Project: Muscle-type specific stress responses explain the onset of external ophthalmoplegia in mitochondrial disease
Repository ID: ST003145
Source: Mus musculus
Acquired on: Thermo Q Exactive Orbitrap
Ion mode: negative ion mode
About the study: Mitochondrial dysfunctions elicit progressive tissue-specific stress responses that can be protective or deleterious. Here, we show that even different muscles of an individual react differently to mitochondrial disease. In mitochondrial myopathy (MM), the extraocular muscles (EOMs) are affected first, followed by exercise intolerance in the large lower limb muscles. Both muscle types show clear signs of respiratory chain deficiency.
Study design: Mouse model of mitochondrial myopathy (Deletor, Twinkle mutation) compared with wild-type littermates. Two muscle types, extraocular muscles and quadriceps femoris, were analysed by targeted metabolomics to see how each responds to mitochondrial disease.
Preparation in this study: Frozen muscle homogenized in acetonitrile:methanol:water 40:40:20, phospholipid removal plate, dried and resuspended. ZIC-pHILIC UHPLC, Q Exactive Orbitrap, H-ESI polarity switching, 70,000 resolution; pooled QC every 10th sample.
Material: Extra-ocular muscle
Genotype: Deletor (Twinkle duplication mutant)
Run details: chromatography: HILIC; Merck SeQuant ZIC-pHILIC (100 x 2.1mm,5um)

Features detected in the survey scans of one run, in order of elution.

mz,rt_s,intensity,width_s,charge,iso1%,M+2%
60.980,477,4.5e6,15,-,-,-
75.009,477,2.5e6,15,-,-,-
384.153,478,7.7e5,15,-,-,-
266.955,478,2.8e5,16,-,-,-
199.170,478,2.0e5,48,-,-,-
61.005,480,4.7e6,14,-,-,-
60.988,480,1.3e6,8,-,-,-
178.072,480,7.5e5,15,-,-,-
268.070,481,1.0e6,17,-,-,-
267.058,481,5.8e5,14,-,-,-
267.061,481,4.9e5,13,-,-,-
652.235,481,2.8e5,15,-,-,-
155.046,481,2.1e5,10,-,-,-
803.239,482,5.0e5,12,-,-,-
164.065,482,1.7e5,12,-,-,-
59.464,483,3.6e5,7,-,-,-
136.028,483,3.2e5,15,-,-,-
148.044,484,3.6e6,14,-,-,-
66.770,484,1.7e5,8,-,-,-
150.040,484,1.6e5,8,-,-,-
132.030,485,4.5e5,13,-,-,-
162.077,485,4.3e5,20,-,-,-
169.098,485,1.6e5,23,-,-,-
61.006,487,4.2e6,8,-,-,-
137.036,489,3.6e6,15,1,8,-
163.061,489,2.1e6,22,-,-,-
467.119,489,7.9e5,14,-,-,-
202.109,490,2.3e5,12,-,-,-
59.996,490,2.2e5,86,-,-,-
220.111,490,1.8e5,7,-,-,-
337.081,492,4.2e5,9,-,-,-
229.108,492,1.5e5,9,-,-,-
399.083,495,7.8e5,9,-,-,-
228.205,496,1.4e5,12,-,-,-
391.065,497,6.7e5,13,-,-,-
61.006,498,4.6e6,3,-,-,-
143.071,499,1.7e5,15,-,-,-
156.013,501,2.8e5,16,-,-,-
129.092,502,1.8e5,14,-,-,-
171.066,503,9.4e5,14,-,-,-
